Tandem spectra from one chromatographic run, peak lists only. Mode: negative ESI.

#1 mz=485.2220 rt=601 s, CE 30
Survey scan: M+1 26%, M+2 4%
53.9159[5] 61.9885[2] 96.9600[41] 124.0900[1] 146.8378[1] 148.0427[1] 250.2944[1] 328.1445[1] 371.4284[2] 485.2218[100]

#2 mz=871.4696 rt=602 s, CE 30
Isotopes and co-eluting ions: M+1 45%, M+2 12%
63.8663[26] 68.2300[30] 81.7679[28] 97.4359[62] 97.4427[100] 99.8312[27] 148.5861[30] 345.7014[27] 772.5978[39]

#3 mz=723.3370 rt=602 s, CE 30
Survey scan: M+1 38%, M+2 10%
78.9591[26] 112.0156[2] 152.9958[33] 171.0066[4] 217.2254[2] 218.8448[2] 237.0870[2] 258.1015[2] 355.0069[3] 520.0107[3] 595.8542[2] 610.3096[2] 723.3362[100]

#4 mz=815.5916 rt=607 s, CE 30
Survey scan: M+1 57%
343.2643[1] 407.2798[100] 408.2831[14]

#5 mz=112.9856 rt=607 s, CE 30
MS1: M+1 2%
50.1898[100] 52.7426[100] 82.8356[97] 101.4736[98]

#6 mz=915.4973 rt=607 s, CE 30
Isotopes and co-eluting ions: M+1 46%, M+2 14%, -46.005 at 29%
68.0463[100] 68.0502[45] 153.0224[25] 205.1367[21] 229.1221[26] 303.1726[25] 465.3303[24]

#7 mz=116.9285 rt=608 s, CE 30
62.8268[100]

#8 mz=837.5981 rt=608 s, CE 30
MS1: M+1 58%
67.9442[18] 93.0599[4] 93.0649[4] 144.9808[2] 193.1369[2] 204.8496[2] 243.9213[2] 312.1046[2] 343.2648[4] 407.2804[84] 408.2844[13] 429.2607[4] 570.5945[3] 772.5714[4] 837.5981[100]

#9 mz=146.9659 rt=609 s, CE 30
61.9884[100] 72.9045[1] 74.0046[1] 87.9250[2] 102.9486[6] 127.1408[1]

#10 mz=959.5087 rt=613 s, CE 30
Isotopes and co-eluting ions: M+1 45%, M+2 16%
189.1421[62] 223.0338[91] 439.0770[69] 453.3972[71] 772.0112[100]

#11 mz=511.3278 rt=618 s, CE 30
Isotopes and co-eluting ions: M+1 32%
67.9069[23] 125.0100[3] 130.8235[3] 258.1556[3] 268.1975[3] 310.0938[3] 377.2693[3] 389.2693[5] 447.3118[4] 452.8261[3] 465.3217[100] 466.3237[13]

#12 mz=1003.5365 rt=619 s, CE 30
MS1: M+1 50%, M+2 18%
197.9489[62] 208.2173[64] 681.0837[67] 772.5087[100]

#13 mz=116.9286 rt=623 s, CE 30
50.4178[91] 52.5059[91] 57.6531[100] 71.7929[92] 81.1616[87] 97.3927[98]

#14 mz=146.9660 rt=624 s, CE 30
58.9588[2] 61.9883[100] 87.9255[4] 92.9678[2] 102.9486[14] 123.9459[4]

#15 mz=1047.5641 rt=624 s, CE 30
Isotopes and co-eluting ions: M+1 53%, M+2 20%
78.8790[87] 156.1387[76] 275.3275[77] 290.7758[83] 302.3684[71] 372.0972[80] 414.8765[85] 441.5314[77] 504.5209[88] 527.4194[84] 575.1498[81] 780.7495[88] 1023.3867[100]

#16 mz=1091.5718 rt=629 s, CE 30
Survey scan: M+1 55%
144.9539[80] 158.1864[83] 684.0566[87] 748.6519[100]

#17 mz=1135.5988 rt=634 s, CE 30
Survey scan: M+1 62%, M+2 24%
205.1113[49] 234.0269[53] 460.0833[55] 679.3535[56] 833.0527[60] 1135.6138[100]

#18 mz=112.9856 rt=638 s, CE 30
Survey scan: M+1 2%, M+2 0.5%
51.1326[87] 72.0428[100] 78.7853[97] 79.5805[98] 83.9826[88] 89.4905[91]

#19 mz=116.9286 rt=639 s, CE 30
56.3699[92] 57.5496[75] 69.8551[91] 71.6715[85] 71.7693[96] 76.4922[100] 90.6751[85] 100.7099[87]

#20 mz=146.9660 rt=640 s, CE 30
56.4673[1] 61.9884[100] 63.2415[1] 70.4120[2] 77.1748[2] 87.9252[3] 95.4513[1] 97.4409[2] 102.9486[10]

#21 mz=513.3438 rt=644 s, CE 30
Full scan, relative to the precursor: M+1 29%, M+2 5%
67.9009[37] 67.9050[34] 124.0075[44] 140.9021[9] 166.0191[13] 225.8523[10] 467.3382[76] 513.3467[100]

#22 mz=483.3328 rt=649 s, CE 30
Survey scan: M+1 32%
62.1236[13] 67.9569[100] 81.8034[14] 96.9601[19] 97.4397[57] 115.2907[12] 145.6166[13] 148.5572[12] 193.3922[12] 272.3606[15] 483.3358[94]

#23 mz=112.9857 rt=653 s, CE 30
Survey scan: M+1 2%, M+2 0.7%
53.7407[85] 65.9347[81] 67.1677[87] 97.4402[100] 100.4735[84]

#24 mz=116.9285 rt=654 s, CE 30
97.5161[100] 104.2630[88]

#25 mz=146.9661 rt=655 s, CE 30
53.0614[1] 61.9883[100] 87.9250[8] 90.9333[2] 102.9486[14] 123.9464[4] 124.8813[2]

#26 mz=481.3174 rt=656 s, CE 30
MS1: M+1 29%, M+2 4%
67.9584[64] 67.9624[100] 87.1060[20] 96.9600[65]

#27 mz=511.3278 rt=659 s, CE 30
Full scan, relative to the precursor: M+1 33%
59.8944[10] 67.9075[100] 96.9599[19] 162.0185[11] 227.2798[11] 263.9910[13] 280.9183[11] 407.2799[33] 465.3240[59] 493.3094[14] 511.3314[99]

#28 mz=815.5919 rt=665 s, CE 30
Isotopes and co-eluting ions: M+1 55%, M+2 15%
407.2796[100] 408.2832[16] 815.5898[2]

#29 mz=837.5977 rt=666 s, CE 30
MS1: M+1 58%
93.0645[6] 343.2633[2] 345.2793[1] 363.2911[2] 407.2798[86] 408.2830[14] 411.2546[1] 427.2450[2] 429.2617[3] 447.2724[4] 772.5202[1] 837.5978[100]

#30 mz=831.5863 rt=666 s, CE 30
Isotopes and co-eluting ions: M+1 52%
67.9057[16] 67.9097[5] 107.0926[3] 132.9598[3] 136.9959[3] 148.8477[3] 407.2795[81] 408.2846[14] 423.2746[100] 424.2773[17] 518.4704[3] 729.6042[3] 757.3185[3] 772.5612[4] 831.5817[10]

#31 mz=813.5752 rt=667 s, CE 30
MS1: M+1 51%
68.0290[1] 361.2742[3] 405.2642[100] 406.2676[14] 407.2799[24] 408.2838[3] 813.5773[2]

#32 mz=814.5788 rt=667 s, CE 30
405.2645[2] 406.2676[1] 407.2797[100]

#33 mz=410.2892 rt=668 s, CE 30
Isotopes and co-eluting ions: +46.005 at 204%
96.9599[1] 328.2653[1] 344.2568[1] 346.2749[1] 356.2600[1] 364.2929[1] 366.3005[1] 410.2888[100]

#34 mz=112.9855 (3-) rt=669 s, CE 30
62.1008[16] 62.8561[16] 65.3755[17] 68.0278[100] 74.5580[17] 85.7119[18] 97.4357[36] 97.4421[45] 161.8227[17] 337.5862[18]

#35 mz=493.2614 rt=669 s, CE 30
61.9883[87] 73.0380[4] 84.0090[100] 85.0123[13] 96.9599[29] 408.2845[13]

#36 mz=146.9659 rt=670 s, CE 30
61.9884[100] 63.0247[1] 87.9251[4] 89.9255[2] 102.9486[10]

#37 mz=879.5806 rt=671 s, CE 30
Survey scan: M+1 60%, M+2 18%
96.9600[20] 136.0759[1] 142.8400[1] 257.1128[1] 277.9130[2] 471.1908[1] 471.2417[100] 471.3101[3] 472.2455[19] 484.1333[2]

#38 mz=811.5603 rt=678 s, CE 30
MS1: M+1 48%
289.2179[2] 405.2642[100] 406.2670[17]

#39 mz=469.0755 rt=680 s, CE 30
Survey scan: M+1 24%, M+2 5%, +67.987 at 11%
61.9883[6] 67.9327[6] 67.9367[5] 96.9601[4] 121.0294[100] 180.0587[2] 181.0663[6] 225.0556[10] 313.0717[50] 314.0765[4] 353.0642[2] 357.0616[11] 379.0436[8] 401.0330[2] 401.0479[2] 401.0874[87] 402.0891[7] 423.2761[5] 469.0766[9]

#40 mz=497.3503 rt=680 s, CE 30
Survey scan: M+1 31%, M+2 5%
64.0907[14] 421.2976[38] 433.2951[34] 451.2997[24] 497.3567[100]

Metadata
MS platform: Thermo Scientific Q Exactive Plus
